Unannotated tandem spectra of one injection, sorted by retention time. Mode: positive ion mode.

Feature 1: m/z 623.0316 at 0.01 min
(291.940,5)  (331.954,14)  (333.948,6)  (351.959,9)  (353.952,6)  (393.967,13)  (395.963,4)  (413.974,9)  (415.974,11)  (455.988,17)  (457.988,5)  (475.994,20)  (477.988,31)  (478.991,5)  (540.005,100)  (541.010,11)  (558.016,24)  (623.031,96)

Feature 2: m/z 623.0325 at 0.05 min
(125.990,5)  (289.945,5)  (331.952,9)  (351.960,8)  (352.945,4)  (353.955,4)  (393.970,17)  (413.975,9)  (415.968,8)  (455.989,14)  (457.982,4)  (475.994,14)  (477.989,35)  (540.004,79)  (541.013,10)  (558.018,23)  (559.016,5)  (623.032,100)

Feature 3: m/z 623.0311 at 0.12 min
(289.943,6)  (290.930,4)  (329.962,7)  (331.956,10)  (351.956,7)  (393.971,16)  (413.976,16)  (415.972,8)  (455.989,21)  (457.986,5)  (475.992,22)  (477.988,36)  (540.006,100)  (541.008,12)  (558.015,28)  (623.032,98)

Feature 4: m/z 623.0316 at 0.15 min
(269.935,7)  (289.942,8)  (291.939,8)  (331.956,13)  (351.959,6)  (391.975,5)  (393.971,17)  (413.977,15)  (415.972,17)  (455.987,12)  (457.986,8)  (475.993,24)  (477.987,35)  (478.999,5)  (540.007,100)  (541.013,9)  (558.014,25)  (623.032,99)

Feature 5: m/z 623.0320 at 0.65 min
(125.990,5)  (287.947,4)  (289.940,6)  (290.927,4)  (331.954,5)  (393.975,16)  (395.966,4)  (413.978,10)  (415.976,12)  (455.988,15)  (475.992,12)  (476.990,3)  (477.988,26)  (478.982,4)  (540.005,83)  (541.010,6)  (558.018,25)  (623.032,100)

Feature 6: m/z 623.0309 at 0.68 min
(206.966,5)  (290.928,5)  (331.952,12)  (351.963,6)  (353.954,6)  (393.968,19)  (413.975,15)  (415.974,14)  (455.986,12)  (457.984,6)  (475.992,20)  (477.989,34)  (478.983,6)  (540.007,73)  (541.013,8)  (558.016,34)  (559.018,5)  (623.031,100)

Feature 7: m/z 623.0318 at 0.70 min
(125.990,4)  (267.943,4)  (289.943,5)  (329.958,4)  (331.953,9)  (349.957,5)  (353.962,4)  (393.971,18)  (413.976,14)  (415.971,12)  (455.988,17)  (457.981,4)  (475.991,20)  (477.991,30)  (540.007,90)  (541.010,8)  (558.014,26)  (623.032,100)

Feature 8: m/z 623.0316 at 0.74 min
(289.945,7)  (331.954,8)  (333.949,5)  (351.959,8)  (353.955,5)  (393.969,18)  (413.975,9)  (415.971,11)  (455.987,14)  (457.994,5)  (475.993,17)  (477.990,25)  (478.990,6)  (540.006,89)  (541.009,10)  (558.016,29)  (623.030,100)

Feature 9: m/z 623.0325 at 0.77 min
(269.939,4)  (289.945,5)  (290.927,5)  (309.947,5)  (331.952,16)  (333.952,5)  (351.957,7)  (393.972,17)  (413.977,11)  (415.971,9)  (455.989,17)  (475.992,18)  (477.988,32)  (478.980,6)  (540.005,89)  (541.007,8)  (558.016,21)  (623.033,100)

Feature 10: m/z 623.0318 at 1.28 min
(269.938,7)  (290.929,6)  (291.937,6)  (331.953,6)  (351.962,9)  (393.969,14)  (395.966,6)  (413.974,13)  (415.973,14)  (455.987,19)  (457.979,6)  (475.992,14)  (476.998,4)  (477.990,31)  (540.006,89)  (541.013,9)  (558.015,22)  (623.031,100)

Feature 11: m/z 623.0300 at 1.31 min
(125.991,5)  (290.925,4)  (331.950,10)  (351.958,9)  (393.969,17)  (413.978,6)  (415.973,13)  (455.986,19)  (457.979,7)  (475.990,19)  (477.988,37)  (478.989,7)  (540.008,96)  (541.011,13)  (558.014,28)  (559.018,5)  (602.020,4)  (623.031,100)

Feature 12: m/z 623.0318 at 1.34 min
(292.922,3)  (331.951,7)  (351.961,4)  (353.957,4)  (393.972,15)  (413.979,11)  (415.967,7)  (455.988,13)  (456.990,4)  (475.996,10)  (477.991,25)  (540.004,83)  (541.010,10)  (558.012,18)  (623.031,100)

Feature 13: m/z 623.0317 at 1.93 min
(290.927,7)  (329.956,5)  (331.951,16)  (351.962,10)  (353.957,5)  (391.976,5)  (393.970,16)  (395.971,6)  (413.974,13)  (415.970,16)  (455.986,15)  (457.982,8)  (475.991,24)  (477.989,36)  (540.006,91)  (541.013,14)  (558.016,36)  (623.033,100)

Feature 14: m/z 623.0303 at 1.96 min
(289.945,7)  (291.940,6)  (331.954,12)  (351.960,6)  (353.952,4)  (393.970,17)  (395.970,5)  (413.976,12)  (415.970,13)  (455.985,17)  (457.981,5)  (475.991,18)  (477.988,34)  (478.975,4)  (540.005,85)  (541.001,9)  (558.016,30)  (623.031,100)

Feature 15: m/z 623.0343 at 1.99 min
(287.945,6)  (289.948,7)  (331.957,9)  (351.958,7)  (353.957,5)  (393.973,16)  (411.980,5)  (413.980,15)  (415.970,10)  (455.986,14)  (457.987,5)  (475.994,24)  (477.989,44)  (478.986,6)  (540.008,82)  (541.010,11)  (558.019,27)  (623.032,100)

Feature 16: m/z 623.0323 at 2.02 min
(125.991,4)  (289.944,10)  (331.955,9)  (351.958,6)  (353.953,5)  (373.969,4)  (393.972,19)  (413.975,10)  (414.978,4)  (415.973,11)  (455.987,8)  (457.984,6)  (475.993,19)  (477.990,30)  (540.006,94)  (541.008,9)  (558.019,33)  (623.032,100)

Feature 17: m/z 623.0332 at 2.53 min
(247.929,6)  (289.941,11)  (290.929,5)  (329.955,7)  (331.958,11)  (351.961,9)  (393.973,16)  (413.978,9)  (415.971,9)  (455.986,13)  (457.985,6)  (475.992,21)  (477.990,33)  (478.990,5)  (540.006,82)  (541.004,7)  (558.022,27)  (623.031,100)

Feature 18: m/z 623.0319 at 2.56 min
(289.942,7)  (331.953,9)  (351.961,7)  (371.967,5)  (393.973,12)  (413.974,9)  (415.972,17)  (455.986,14)  (457.981,6)  (475.991,15)  (477.987,30)  (540.005,83)  (541.013,9)  (558.018,31)  (559.018,5)  (623.032,100)

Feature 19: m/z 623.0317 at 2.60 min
(245.939,4)  (289.937,4)  (291.937,5)  (331.952,9)  (349.965,4)  (373.964,4)  (393.971,12)  (411.982,4)  (413.971,9)  (415.972,13)  (455.989,20)  (475.996,10)  (477.989,37)  (540.004,83)  (541.006,12)  (558.016,23)  (623.033,100)

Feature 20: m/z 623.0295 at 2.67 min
(287.944,4)  (329.956,4)  (331.955,10)  (351.959,7)  (353.954,5)  (393.967,22)  (413.983,9)  (415.968,7)  (455.989,13)  (457.980,9)  (475.994,19)  (477.988,37)  (478.977,4)  (495.999,4)  (540.006,93)  (541.008,13)  (558.014,19)  (623.034,100)

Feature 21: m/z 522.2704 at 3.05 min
(178.083,5)  (181.082,5)  (193.084,5)  (196.100,5)  (205.074,6)  (206.080,100)  (207.082,13)  (219.088,11)  (249.112,5)  (251.127,5)  (267.118,6)  (279.120,8)  (293.136,6)  (295.114,8)  (301.062,5)  (304.082,5)  (323.148,5)  (337.105,5)

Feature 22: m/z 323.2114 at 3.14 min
(84.081,8)  (119.072,14)  (165.066,64)  (166.064,7)  (179.084,12)  (206.036,11)  (207.079,14)  (221.060,13)  (235.074,24)  (249.055,6)  (257.997,16)  (259.993,9)  (263.070,100)  (273.054,8)  (274.999,25)  (276.995,14)  (291.066,38)  (323.214,16)

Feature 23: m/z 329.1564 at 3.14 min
(179.085,7)  (189.069,10)  (191.084,4)  (207.080,13)  (217.064,8)  (218.071,5)  (219.080,6)  (221.059,4)  (235.075,20)  (236.079,4)  (245.062,9)  (249.055,10)  (263.070,100)  (264.074,21)  (265.078,4)  (273.055,8)  (291.065,49)  (292.069,12)

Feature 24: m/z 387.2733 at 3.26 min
(109.064,3)  (111.079,3)  (123.040,6)  (139.079,3)  (158.116,6)  (178.120,22)  (179.100,4)  (179.123,6)  (181.084,7)  (183.061,8)  (197.073,3)  (198.126,4)  (205.131,100)  (206.134,11)  (255.117,9)  (263.068,6)  (291.058,3)  (309.078,7)

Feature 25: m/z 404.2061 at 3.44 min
(122.071,18)  (123.044,12)  (123.074,11)  (127.072,12)  (129.018,17)  (137.060,11)  (163.037,13)  (163.074,17)  (177.084,24)  (178.076,11)  (179.093,14)  (192.068,12)  (198.125,14)  (205.072,19)  (206.078,11)  (207.088,100)  (336.150,25)  (348.150,28)

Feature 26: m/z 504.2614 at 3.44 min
(122.070,8)  (184.112,63)  (185.114,10)  (199.136,100)  (200.138,17)  (205.072,10)  (206.081,46)  (207.087,13)  (212.142,54)  (219.088,86)  (220.088,13)  (245.091,43)  (246.077,11)  (348.148,37)  (416.209,37)  (417.214,11)  (463.045,71)  (464.033,42)

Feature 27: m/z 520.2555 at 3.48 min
(99.044,8)  (193.084,9)  (205.079,6)  (206.081,37)  (209.045,100)  (210.052,12)  (237.108,7)  (265.105,6)  (265.141,7)  (267.123,6)  (269.046,9)  (271.119,10)  (279.119,6)  (295.157,9)  (325.978,6)  (364.146,6)  (486.251,9)  (487.244,10)

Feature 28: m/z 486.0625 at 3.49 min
(167.070,2)  (185.000,12)  (186.996,5)  (223.006,3)  (223.096,2)  (250.017,100)  (251.020,11)  (252.013,5)  (296.023,68)  (297.024,11)  (298.022,3)  (337.999,2)  (351.943,6)  (376.952,3)  (394.962,13)  (395.964,3)  (396.958,3)  (448.224,3)

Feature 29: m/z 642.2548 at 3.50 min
(124.038,3)  (125.061,1)  (139.039,2)  (141.055,2)  (146.023,3)  (153.054,1)  (177.066,3)  (262.074,1)  (294.098,100)  (295.102,17)  (296.103,2)  (642.257,33)

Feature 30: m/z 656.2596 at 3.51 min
(123.041,22)  (165.056,21)  (209.075,11)  (211.098,14)  (223.093,20)  (265.103,12)  (267.120,14)  (292.016,22)  (295.107,15)  (307.035,100)  (307.115,10)  (308.041,19)  (309.033,42)  (310.032,11)  (369.154,12)  (413.185,11)  (488.215,10)  (656.259,53)

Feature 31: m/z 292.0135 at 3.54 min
(90.036,7)  (120.045,15)  (123.080,20)  (124.086,6)  (145.064,17)  (146.023,100)  (163.077,5)  (175.075,43)  (176.078,5)  (177.063,7)  (177.093,8)  (179.068,6)  (180.080,5)  (208.072,6)  (219.066,9)  (235.126,6)  (237.104,8)  (292.016,14)

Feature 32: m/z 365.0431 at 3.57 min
(154.073,6)  (247.017,5)  (250.001,4)  (263.007,7)  (264.017,29)  (272.067,8)  (273.077,6)  (276.018,12)  (278.037,5)  (291.006,18)  (292.012,82)  (293.008,5)  (306.029,59)  (307.038,100)  (308.027,18)  (323.047,5)  (363.017,5)  (363.178,6)

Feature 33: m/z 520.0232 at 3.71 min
(97.065,2)  (123.079,2)  (149.024,2)  (218.960,15)  (219.086,3)  (220.957,6)  (223.007,4)  (250.017,100)  (251.019,14)  (252.014,3)  (270.044,3)  (296.022,83)  (297.024,11)  (298.023,4)  (304.084,11)  (400.969,2)  (470.254,2)  (517.288,3)

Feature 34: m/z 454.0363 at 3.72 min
(209.077,8)  (331.978,8)  (332.996,10)  (334.979,76)  (335.978,16)  (336.974,27)  (348.993,100)  (349.997,20)  (350.988,33)  (360.010,82)  (361.011,21)  (362.004,29)  (404.001,24)  (404.997,7)  (405.995,11)  (422.009,86)  (423.015,20)  (424.005,32)

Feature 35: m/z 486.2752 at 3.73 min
(84.082,20)  (123.078,8)  (131.049,14)  (134.094,8)  (137.053,7)  (148.112,9)  (162.128,14)  (181.084,8)  (206.078,9)  (209.079,9)  (223.096,6)  (237.112,7)  (307.179,33)  (321.195,16)  (455.235,100)  (456.237,39)  (469.249,31)  (470.253,8)

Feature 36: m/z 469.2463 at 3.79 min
(84.082,15)  (109.067,8)  (122.069,9)  (131.049,20)  (176.144,12)  (177.079,8)  (198.127,27)  (207.088,18)  (209.077,15)  (227.156,16)  (247.149,10)  (266.188,11)  (321.196,29)  (336.142,8)  (339.207,16)  (348.146,18)  (404.206,9)  (469.249,100)

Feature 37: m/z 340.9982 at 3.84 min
(123.079,4)  (149.097,4)  (188.954,6)  (193.083,5)  (209.079,4)  (280.980,4)  (297.979,30)  (298.987,5)  (299.974,17)  (306.027,12)  (308.027,9)  (309.982,10)  (311.984,6)  (325.974,70)  (326.981,6)  (327.972,39)  (328.982,4)  (340.998,100)

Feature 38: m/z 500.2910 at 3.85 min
(84.081,5)  (131.048,13)  (148.111,5)  (174.128,3)  (176.144,7)  (306.171,4)  (319.180,15)  (320.185,3)  (321.196,31)  (322.201,9)  (467.234,27)  (468.239,8)  (469.249,100)  (470.252,38)  (471.259,11)  (487.257,3)  (498.275,16)  (500.290,10)

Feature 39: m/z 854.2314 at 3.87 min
(106.028,3)  (123.042,2)  (161.062,2)  (191.069,5)  (250.108,5)  (322.143,5)  (338.161,3)  (380.171,2)  (426.182,2)  (427.176,3)  (444.191,53)  (445.196,10)  (446.195,2)  (450.227,2)  (468.187,3)  (486.202,100)  (487.207,37)  (488.212,4)

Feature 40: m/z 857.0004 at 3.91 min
(340.998,2)  (342.996,3)  (370.992,1)  (378.975,2)  (380.974,1)  (386.987,1)  (435.990,1)  (436.987,2)  (437.490,1)  (437.987,2)  (438.996,100)  (440.000,19)  (440.994,64)  (441.997,11)  (442.258,2)  (442.992,9)  (443.993,1)  (488.221,2)

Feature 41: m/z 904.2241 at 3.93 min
(206.080,100)  (207.082,13)  (219.087,3)  (402.260,5)  (419.197,18)  (420.203,6)  (446.201,6)  (455.971,35)  (456.972,7)  (457.969,18)  (458.975,3)  (459.966,4)  (487.999,6)  (488.218,39)  (488.265,48)  (489.223,10)  (489.268,15)  (492.237,3)

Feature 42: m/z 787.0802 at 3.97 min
(287.092,59)  (299.056,45)  (331.080,53)  (356.199,22)  (371.073,100)  (374.210,39)  (432.080,33)  (438.998,31)  (440.243,37)  (440.993,37)  (441.156,22)  (442.258,56)  (450.225,77)  (451.226,24)  (456.238,20)  (466.197,27)  (472.273,43)  (486.090,20)

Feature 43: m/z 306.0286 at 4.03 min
(109.063,8)  (123.080,11)  (235.016,43)  (236.021,12)  (237.012,27)  (243.059,8)  (262.000,19)  (263.009,64)  (264.013,18)  (265.010,34)  (288.061,35)  (289.066,71)  (291.005,78)  (292.009,12)  (293.004,16)  (303.087,11)  (304.092,56)  (306.029,100)

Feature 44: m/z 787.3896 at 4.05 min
(123.040,4)  (137.057,4)  (138.089,2)  (177.090,2)  (206.117,8)  (303.086,100)  (304.090,16)  (305.089,2)  (367.173,4)  (367.203,3)  (369.191,5)  (385.086,4)  (385.179,2)  (402.264,7)  (425.206,2)  (442.257,34)  (443.259,7)  (444.269,2)

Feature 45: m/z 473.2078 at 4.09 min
(97.064,6)  (105.033,100)  (106.036,7)  (123.040,6)  (137.058,6)  (147.045,15)  (151.040,12)  (177.056,12)  (193.080,6)  (207.088,37)  (209.077,10)  (279.147,7)  (298.111,12)  (404.210,15)  (413.188,6)  (431.200,17)  (432.201,7)  (473.208,9)

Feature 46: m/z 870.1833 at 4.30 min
(165.054,25)  (369.189,100)  (370.193,20)  (427.166,39)  (428.170,10)  (443.162,12)  (456.170,13)  (469.176,42)  (470.182,22)  (523.184,65)  (524.188,18)  (592.209,10)  (618.188,19)  (652.229,11)  (810.161,15)  (852.174,15)  (854.170,9)  (870.184,93)

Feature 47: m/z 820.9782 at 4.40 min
(339.990,3)  (351.049,9)  (352.050,3)  (359.028,6)  (361.024,4)  (387.023,4)  (389.021,3)  (419.050,60)  (420.054,19)  (420.985,100)  (421.048,37)  (421.989,20)  (422.051,9)  (422.983,64)  (423.987,9)  (424.245,3)  (424.981,8)  (438.997,3)

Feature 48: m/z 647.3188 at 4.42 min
(105.033,1)  (123.041,1)  (237.114,1)  (306.050,4)  (324.060,100)  (325.068,96)  (326.073,13)  (326.168,1)  (327.073,1)  (345.239,9)  (346.245,2)  (398.240,5)  (399.243,1)  (647.319,38)

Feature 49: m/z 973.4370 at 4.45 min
(105.033,20)  (209.080,4)  (239.091,4)  (312.124,8)  (318.299,5)  (427.199,5)  (445.213,30)  (446.211,10)  (469.210,17)  (470.209,5)  (471.221,4)  (485.234,5)  (487.224,100)  (488.227,34)  (489.232,10)  (503.216,6)  (525.198,15)  (526.205,6)

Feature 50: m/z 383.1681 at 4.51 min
(121.064,22)  (123.039,10)  (123.083,8)  (137.060,16)  (164.080,11)  (235.074,10)  (247.077,7)  (255.119,7)  (262.063,6)  (263.071,6)  (295.100,6)  (296.971,9)  (306.028,8)  (307.026,7)  (323.093,6)  (352.961,100)  (353.958,8)  (354.963,8)

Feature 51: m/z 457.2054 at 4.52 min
(105.033,20)  (121.063,8)  (123.039,9)  (137.058,9)  (164.081,7)  (165.053,8)  (175.111,100)  (176.114,10)  (235.073,8)  (247.072,7)  (263.071,16)  (265.082,11)  (277.084,7)  (291.063,9)  (307.098,8)  (323.093,37)  (383.114,13)  (413.189,7)

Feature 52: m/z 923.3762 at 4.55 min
(105.033,3)  (137.057,1)  (322.143,2)  (424.245,1)  (437.194,100)  (438.198,25)  (439.199,6)  (440.219,2)  (441.215,3)  (443.198,8)  (444.203,3)  (485.207,13)  (486.213,5)  (487.214,1)  (507.189,7)  (508.191,2)

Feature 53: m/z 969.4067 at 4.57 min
(105.033,34)  (123.044,4)  (197.078,4)  (209.080,4)  (250.106,5)  (322.139,12)  (334.133,5)  (338.164,4)  (364.161,4)  (425.185,6)  (443.197,89)  (444.203,26)  (445.208,5)  (467.196,10)  (485.208,100)  (486.210,36)  (487.213,6)  (507.188,8)

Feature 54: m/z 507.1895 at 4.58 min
(95.050,8)  (134.096,51)  (159.092,11)  (162.090,6)  (183.094,6)  (185.108,6)  (197.106,8)  (249.105,5)  (255.148,6)  (285.118,5)  (326.169,5)  (340.183,5)  (343.195,12)  (437.234,96)  (438.236,19)  (451.252,10)  (505.334,15)  (507.191,100)

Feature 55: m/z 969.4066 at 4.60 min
(105.033,28)  (106.037,2)  (191.070,2)  (322.144,13)  (323.147,3)  (334.131,2)  (338.162,3)  (363.171,3)  (380.173,2)  (425.187,6)  (426.185,2)  (443.197,67)  (444.200,20)  (445.203,3)  (467.197,5)  (485.208,100)  (486.211,32)  (487.214,5)

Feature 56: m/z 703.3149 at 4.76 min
(115.075,8)  (123.041,10)  (123.079,6)  (181.083,12)  (197.078,6)  (209.078,6)  (253.106,6)  (413.178,28)  (414.183,6)  (427.196,29)  (448.115,10)  (529.227,9)  (543.238,12)  (544.244,6)  (585.255,31)  (586.259,6)  (701.370,38)  (703.315,100)

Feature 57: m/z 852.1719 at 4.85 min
(165.055,12)  (401.150,5)  (410.231,3)  (418.259,17)  (419.263,4)  (427.166,9)  (428.168,3)  (440.241,100)  (441.244,4)  (469.174,9)  (470.182,5)  (778.135,14)  (779.141,7)  (780.132,8)  (781.135,3)  (820.149,5)  (822.146,4)  (852.174,13)

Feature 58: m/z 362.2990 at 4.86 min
(81.069,13)  (84.079,6)  (102.092,74)  (123.117,38)  (128.106,7)  (140.141,6)  (202.105,15)  (221.080,5)  (283.262,98)  (284.188,5)  (284.266,15)  (302.196,38)  (303.201,9)  (306.024,5)  (324.215,5)  (340.322,100)  (341.326,20)  (362.297,17)

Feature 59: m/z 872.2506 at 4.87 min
(137.056,9)  (404.204,10)  (410.230,8)  (418.243,6)  (440.240,54)  (441.246,14)  (455.229,7)  (456.217,16)  (457.214,13)  (458.228,13)  (459.221,8)  (472.271,100)  (473.275,20)  (502.219,25)  (590.060,10)  (592.056,7)  (870.187,6)  (870.268,8)

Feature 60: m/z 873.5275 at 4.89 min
(123.041,3)  (195.101,3)  (209.080,3)  (251.092,3)  (340.998,7)  (342.994,3)  (414.242,3)  (418.240,5)  (458.231,18)  (459.231,5)  (472.271,17)  (473.272,6)  (502.220,24)  (503.224,8)  (600.328,4)  (870.266,7)  (871.275,4)  (873.527,100)

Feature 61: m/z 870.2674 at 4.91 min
(198.128,2)  (266.189,4)  (559.220,2)  (575.058,1)  (603.071,1)  (604.076,4)  (605.084,21)  (606.084,8)  (607.081,13)  (608.084,3)  (609.074,1)  (802.204,10)  (803.209,5)  (804.201,6)  (805.212,2)  (806.204,1)  (814.204,1)  (870.267,100)

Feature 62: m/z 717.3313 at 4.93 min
(111.046,4)  (123.041,4)  (134.096,5)  (137.057,6)  (209.081,5)  (267.120,5)  (413.177,9)  (427.196,21)  (428.198,5)  (439.199,4)  (441.208,9)  (543.243,14)  (544.243,4)  (557.258,11)  (585.254,12)  (599.267,20)  (600.269,5)  (717.331,100)

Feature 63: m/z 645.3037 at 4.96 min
(97.063,4)  (123.041,5)  (137.058,4)  (181.081,3)  (195.099,4)  (209.078,4)  (238.123,12)  (239.128,5)  (253.110,3)  (267.128,3)  (306.048,3)  (311.134,3)  (324.061,89)  (325.067,100)  (326.072,13)  (343.222,21)  (344.231,3)  (645.302,46)

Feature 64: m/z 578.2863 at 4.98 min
(215.082,28)  (225.065,19)  (225.112,29)  (240.138,31)  (243.076,60)  (264.127,27)  (268.133,43)  (281.130,22)  (293.127,25)  (294.124,83)  (309.124,47)  (310.124,23)  (322.118,100)  (323.126,57)  (324.135,51)  (340.129,22)  (390.182,25)  (406.176,23)

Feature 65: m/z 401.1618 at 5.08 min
(95.050,5)  (97.065,7)  (109.100,8)  (123.082,6)  (123.115,7)  (137.059,5)  (185.042,5)  (197.079,6)  (287.055,5)  (312.062,15)  (315.049,23)  (316.052,7)  (317.104,9)  (330.076,10)  (345.096,100)  (346.097,13)  (399.144,7)  (401.166,6)

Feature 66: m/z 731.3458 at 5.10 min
(123.040,7)  (129.091,6)  (137.056,9)  (181.083,7)  (195.099,4)  (197.077,4)  (267.122,7)  (427.195,23)  (439.197,5)  (441.209,20)  (442.210,8)  (557.257,17)  (558.257,5)  (571.276,5)  (599.268,21)  (600.276,6)  (613.286,9)  (731.346,100)

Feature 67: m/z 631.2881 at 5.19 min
(97.065,5)  (121.059,6)  (123.042,11)  (123.080,9)  (137.058,6)  (195.099,7)  (197.077,7)  (211.094,4)  (217.119,5)  (237.109,6)  (276.170,7)  (310.044,60)  (311.051,90)  (312.057,20)  (341.159,5)  (343.225,100)  (344.230,23)  (631.291,71)

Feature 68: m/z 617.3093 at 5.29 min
(97.065,2)  (181.082,2)  (194.124,1)  (255.119,1)  (289.070,1)  (295.152,1)  (310.045,51)  (311.053,100)  (311.151,1)  (312.057,13)  (329.062,1)  (329.160,1)  (329.246,30)  (330.248,7)  (477.988,1)  (540.006,3)  (558.016,1)  (617.310,33)

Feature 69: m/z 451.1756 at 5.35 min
(145.065,3)  (145.100,5)  (146.073,4)  (159.079,6)  (173.096,24)  (187.111,6)  (188.119,100)  (189.123,12)  (302.130,3)  (303.136,3)  (331.136,3)  (333.145,3)  (335.090,4)  (347.154,4)  (391.154,10)  (392.156,4)  (419.150,3)  (451.175,12)

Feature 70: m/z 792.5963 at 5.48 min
(181.085,20)  (197.076,14)  (199.178,18)  (227.175,44)  (237.109,14)  (295.238,18)  (340.260,100)  (341.264,21)  (408.321,17)  (453.345,40)  (454.348,23)  (521.407,22)  (538.428,16)  (566.430,35)  (567.431,15)  (679.511,33)  (764.604,22)  (792.601,22)

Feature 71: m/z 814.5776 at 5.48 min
(123.043,17)  (137.057,16)  (181.082,9)  (195.100,13)  (197.076,18)  (209.076,15)  (223.094,9)  (237.109,20)  (251.086,10)  (251.127,14)  (253.104,13)  (267.123,14)  (283.113,11)  (309.173,10)  (323.148,11)  (369.189,9)  (443.222,10)  (814.577,100)

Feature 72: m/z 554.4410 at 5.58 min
(102.091,7)  (123.041,6)  (123.082,5)  (123.117,16)  (139.074,4)  (181.083,4)  (193.083,5)  (195.102,6)  (209.079,4)  (223.096,4)  (237.109,6)  (251.090,4)  (283.263,29)  (284.264,7)  (340.321,100)  (341.324,25)  (342.330,4)  (554.443,18)

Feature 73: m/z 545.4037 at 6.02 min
(123.043,5)  (123.080,2)  (137.058,3)  (163.113,2)  (179.104,2)  (183.064,2)  (195.101,2)  (197.080,2)  (209.079,3)  (221.114,2)  (223.091,2)  (237.110,2)  (255.118,2)  (267.122,5)  (325.122,2)  (329.162,2)  (543.401,2)  (545.403,100)

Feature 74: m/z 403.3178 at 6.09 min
(95.086,6)  (119.083,7)  (121.067,6)  (123.040,20)  (123.081,6)  (137.056,16)  (137.094,6)  (141.069,6)  (149.094,6)  (169.086,6)  (171.133,15)  (197.080,6)  (248.154,6)  (255.121,19)  (345.211,6)  (347.231,6)  (401.307,12)  (403.318,100)

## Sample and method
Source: Aspergillus flavipes
MS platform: impact HD
Preparation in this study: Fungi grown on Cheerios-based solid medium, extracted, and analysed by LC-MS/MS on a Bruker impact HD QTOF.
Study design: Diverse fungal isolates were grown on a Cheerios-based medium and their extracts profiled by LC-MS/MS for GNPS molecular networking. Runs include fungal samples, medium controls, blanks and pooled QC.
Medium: Cheerios-based medium
Material: fungal culture extract
Data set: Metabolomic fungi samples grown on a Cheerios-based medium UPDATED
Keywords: Metabolomic, fungi, Microbes, Cheerios
